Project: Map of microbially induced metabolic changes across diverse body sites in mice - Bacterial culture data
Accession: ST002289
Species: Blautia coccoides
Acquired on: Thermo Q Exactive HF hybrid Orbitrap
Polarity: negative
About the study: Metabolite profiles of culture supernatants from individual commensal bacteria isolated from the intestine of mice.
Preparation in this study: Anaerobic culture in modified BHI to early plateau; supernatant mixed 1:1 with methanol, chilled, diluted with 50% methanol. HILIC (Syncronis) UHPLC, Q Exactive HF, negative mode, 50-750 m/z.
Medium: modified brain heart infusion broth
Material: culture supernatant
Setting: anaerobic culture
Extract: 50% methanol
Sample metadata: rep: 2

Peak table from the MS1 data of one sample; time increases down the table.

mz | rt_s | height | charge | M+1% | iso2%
117.928 | 522 | 8.3e4 | - | - | -
142.928 | 522 | 7.5e4 | - | - | -
129.936 | 522 | 6.6e4 | - | - | -
114.988 | 522 | 4.5e4 | - | - | -
226.965 | 522 | 3.7e4 | - | - | -
128.928 | 522 | 3.5e4 | - | - | -
132.981 | 522 | 3.0e4 | - | - | -
174.925 | 522 | 2.8e4 | - | - | -
97.931 | 522 | 2.1e4 | - | - | -
102.988 | 522 | 1.8e4 | - | - | -
160.935 | 522 | 1.7e4 | - | - | -
174.933 | 522 | 1.7e4 | - | - | -
171.931 | 522 | 1.5e4 | - | - | -
163.897 | 522 | 1.4e4 | - | - | -
84.938 | 522 | 1.3e4 | - | - | -
177.902 | 522 | 1.2e4 | - | - | -
189.920 | 522 | 1.2e4 | - | - | -
119.907 | 522 | 1.2e4 | - | - | -
201.957 | 523 | 1.0e5 | 1 | 4 | -
302.145 | 523 | 3.2e4 | - | - | -
217.118 | 523 | 2.7e4 | - | - | -
157.967 | 523 | 1.5e4 | - | - | -
347.192 | 523 | 1.1e4 | - | - | -
157.900 | 523 | 1.1e4 | - | - | -
301.161 | 524 | 8.8e4 | - | - | -
331.161 | 524 | 5.7e4 | - | - | -
345.176 | 524 | 2.6e4 | - | - | -
361.171 | 524 | 2.4e4 | - | - | -
303.166 | 524 | 1.8e4 | - | - | -
540.169 | 524 | 1.3e4 | - | - | -
375.187 | 524 | 1.1e4 | - | - | -
273.155 | 524 | 5.4e4 | - | - | -
259.140 | 524 | 2.6e4 | - | - | -
492.292 | 524 | 1.4e4 | - | - | -
243.930 | 525 | 2.9e4 | - | - | -
621.198 | 525 | 2.6e4 | - | - | -
228.063 | 525 | 2.3e4 | - | - | -
210.949 | 525 | 1.6e4 | - | - | -
414.281 | 525 | 1.4e4 | - | - | -
270.930 | 525 | 1.1e4 | - | - | -
229.936 | 526 | 7.6e4 | - | - | -
292.922 | 526 | 6.0e4 | - | - | -
216.927 | 526 | 6.0e4 | - | - | -
347.155 | 526 | 5.7e4 | - | - | -
226.829 | 526 | 4.4e4 | - | - | -
134.865 | 526 | 4.1e4 | - | - | -
188.941 | 526 | 4.1e4 | - | - | -
296.819 | 526 | 3.9e4 | - | - | -
395.239 | 526 | 2.9e4 | - | - | -
203.103 | 526 | 2.8e4 | - | - | -
241.891 | 526 | 2.4e4 | - | - | -
117.019 | 526 | 2.3e4 | - | - | -
237.896 | 526 | 2.2e4 | - | - | -
80.963 | 526 | 2.2e4 | - | - | -
390.868 | 526 | 2.1e4 | - | - | -
185.946 | 526 | 2.0e4 | - | - | -
382.074 | 526 | 2.0e4 | - | - | -
175.024 | 526 | 1.8e4 | - | - | -
386.275 | 526 | 1.7e4 | - | - | -
186.933 | 526 | 1.7e4 | - | - | -
314.904 | 526 | 1.5e4 | - | - | -
157.930 | 526 | 1.3e4 | - | - | -
186.964 | 526 | 1.3e4 | - | - | -
119.975 | 526 | 1.2e4 | - | - | -
132.946 | 526 | 1.1e4 | - | - | -
486.159 | 526 | 1.0e4 | - | - | -
88.988 | 526 | 6.1e4 | - | - | -
278.897 | 526 | 5.4e4 | - | - | -
216.853 | 526 | 4.7e4 | - | - | -
202.119 | 526 | 2.6e4 | - | - | -
403.134 | 526 | 2.5e4 | 1 | 18 | -
180.930 | 526 | 2.3e4 | - | - | -
133.014 | 526 | 2.1e4 | - | - | -
260.124 | 526 | 1.9e4 | - | - | -
375.150 | 526 | 1.7e4 | - | - | -
179.884 | 526 | 1.6e4 | - | - | -
251.876 | 526 | 1.4e4 | - | - | -
513.121 | 526 | 1.2e4 | - | - | -
330.869 | 526 | 1.2e4 | - | - | -
260.887 | 526 | 1.1e4 | - | - | -
288.107 | 526 | 1.1e4 | - | - | -
229.951 | 526 | 1.1e4 | - | - | -
217.853 | 526 | 1.1e4 | - | - | -
61.988 | 527 | 9.5e4 | - | - | -
208.916 | 527 | 8.7e4 | - | - | -
251.912 | 527 | 6.5e4 | - | - | -
87.008 | 527 | 4.6e4 | - | - | -
57.975 | 527 | 4.2e4 | - | - | -
207.050 | 527 | 2.8e4 | - | - | -
402.197 | 527 | 2.8e4 | - | - | -
504.145 | 527 | 2.5e4 | 1 | 20 | -
129.019 | 527 | 1.9e4 | - | - | -
248.908 | 527 | 1.9e4 | - | - | -
133.050 | 527 | 1.5e4 | - | - | -
180.921 | 527 | 1.2e4 | - | - | -
165.018 | 528 | 7.5e4 | 1 | 8 | -
178.948 | 528 | 7.2e4 | - | - | -
304.912 | 528 | 4.2e4 | - | - | -
242.942 | 528 | 3.8e4 | - | - | -
96.987 | 528 | 3.7e4 | - | - | -
515.317 | 528 | 2.9e4 | - | - | -
550.189 | 528 | 2.5e4 | 2 | 40 | -
531.192 | 528 | 2.3e4 | 1 | 25 | -
549.177 | 528 | 2.3e4 | - | - | -
149.045 | 528 | 2.0e4 | - | - | -
164.926 | 528 | 1.9e4 | - | - | -
503.208 | 528 | 1.6e4 | - | - | -
310.878 | 528 | 1.1e4 | - | - | -
117.928 | 528 | 1.0e5 | 1 | 7 | -
275.123 | 528 | 8.0e4 | - | - | -
137.035 | 528 | 5.9e4 | 1 | 10 | -
296.064 | 528 | 5.6e4 | 1 | 10 | 32
215.066 | 528 | 2.9e4 | - | - | -
195.905 | 528 | 1.5e4 | - | - | -
282.156 | 529 | 6.5e4 | 1 | 13 | -
118.926 | 529 | 2.2e4 | - | - | -
162.838 | 529 | 2.0e4 | - | - | -
175.959 | 530 | 8.6e4 | - | - | -
114.934 | 530 | 4.2e4 | - | - | -
160.841 | 530 | 2.3e4 | - | - | -
301.198 | 531 | 1.6e4 | - | - | -
398.250 | 531 | 1.5e4 | - | - | -
100.914 | 531 | 1.3e4 | - | - | -
273.192 | 531 | 2.9e4 | - | - | -
171.910 | 532 | 6.6e4 | - | - | -
115.897 | 532 | 1.7e4 | - | - | -
100.926 | 534 | 4.2e4 | - | - | -
530.292 | 534 | 1.7e4 | - | - | -
145.931 | 535 | 4.1e4 | - | - | -
97.931 | 535 | 1.9e4 | - | - | -
157.967 | 535 | 1.7e4 | - | - | -
243.967 | 535 | 8.2e4 | - | - | -
117.919 | 536 | 7.6e4 | - | - | -
188.949 | 536 | 2.7e4 | - | - | -
100.914 | 536 | 1.9e4 | - | - | -
569.681 | 536 | 1.6e4 | 2 | 35 | -
172.946 | 536 | 1.3e4 | - | - | -
273.977 | 537 | 1.9e4 | 1 | 16 | -
146.927 | 537 | 1.5e4 | - | - | -
202.957 | 537 | 1.1e4 | - | - | -
173.962 | 537 | 1.1e4 | - | - | -
101.941 | 538 | 2.0e4 | - | - | -
245.946 | 538 | 1.6e4 | - | - | -
119.924 | 538 | 1.2e4 | - | - | -
102.932 | 538 | 8.9e4 | 1 | 3 | -
116.035 | 538 | 2.9e4 | - | - | -
578.686 | 539 | 4.0e4 | 2 | 43 | -
175.957 | 539 | 1.3e4 | - | - | -
134.864 | 541 | 6.5e4 | - | - | -
117.924 | 541 | 2.2e4 | - | - | -
100.952 | 541 | 1.7e4 | - | - | -
115.897 | 541 | 1.7e4 | - | - | -
117.919 | 541 | 8.2e4 | - | - | -
136.862 | 541 | 2.4e4 | - | - | -
331.106 | 541 | 2.4e4 | - | - | -
100.926 | 542 | 5.8e4 | - | - | -
224.802 | 544 | 3.3e4 | - | - | -
100.914 | 544 | 1.9e4 | - | - | -
119.924 | 544 | 1.5e4 | - | - | -
100.952 | 547 | 2.1e4 | - | - | -
115.943 | 547 | 1.8e4 | 1 | 10 | -
115.897 | 547 | 1.6e4 | - | - | -
116.035 | 548 | 2.8e4 | - | - | -
100.952 | 548 | 1.8e4 | - | - | -
305.016 | 549 | 1.0e4 | - | - | -
146.921 | 550 | 5.4e4 | - | - | -
331.106 | 550 | 2.1e4 | - | - | -
144.891 | 550 | 1.1e4 | - | - | -
83.930 | 552 | 1.4e4 | - | - | -
134.864 | 553 | 2.8e4 | - | - | -
134.865 | 553 | 1.9e4 | - | - | -
183.933 | 554 | 5.9e4 | - | - | -
115.897 | 554 | 1.9e4 | - | - | -
146.927 | 554 | 1.9e4 | - | - | -
116.035 | 555 | 3.2e4 | - | - | -
129.055 | 555 | 3.1e4 | - | - | -
101.941 | 556 | 2.9e4 | - | - | -
102.937 | 556 | 1.9e4 | - | - | -
117.928 | 557 | 7.3e4 | - | - | -
155.873 | 557 | 1.3e4 | - | - | -
100.926 | 557 | 5.2e4 | - | - | -
97.931 | 557 | 3.1e4 | - | - | -
115.897 | 557 | 1.5e4 | - | - | -
158.900 | 559 | 1.2e4 | - | - | -
331.106 | 560 | 2.2e4 | 1 | 16 | 27
286.094 | 560 | 1.1e4 | - | - | -
100.926 | 560 | 5.6e4 | - | - | -
101.941 | 560 | 2.7e4 | - | - | -
100.952 | 560 | 2.0e4 | - | - | -
144.955 | 560 | 1.0e4 | - | - | -
115.943 | 561 | 1.7e4 | - | - | -
119.924 | 561 | 1.5e4 | - | - | -
100.926 | 562 | 5.6e4 | - | - | -
97.931 | 562 | 3.0e4 | - | - | -
189.920 | 562 | 2.5e4 | - | - | -
142.928 | 563 | 9.7e4 | - | - | -
117.928 | 563 | 7.7e4 | - | - | -
100.914 | 563 | 2.0e4 | - | - | -
100.914 | 567 | 1.9e4 | - | - | -
145.931 | 567 | 1.8e4 | - | - | -
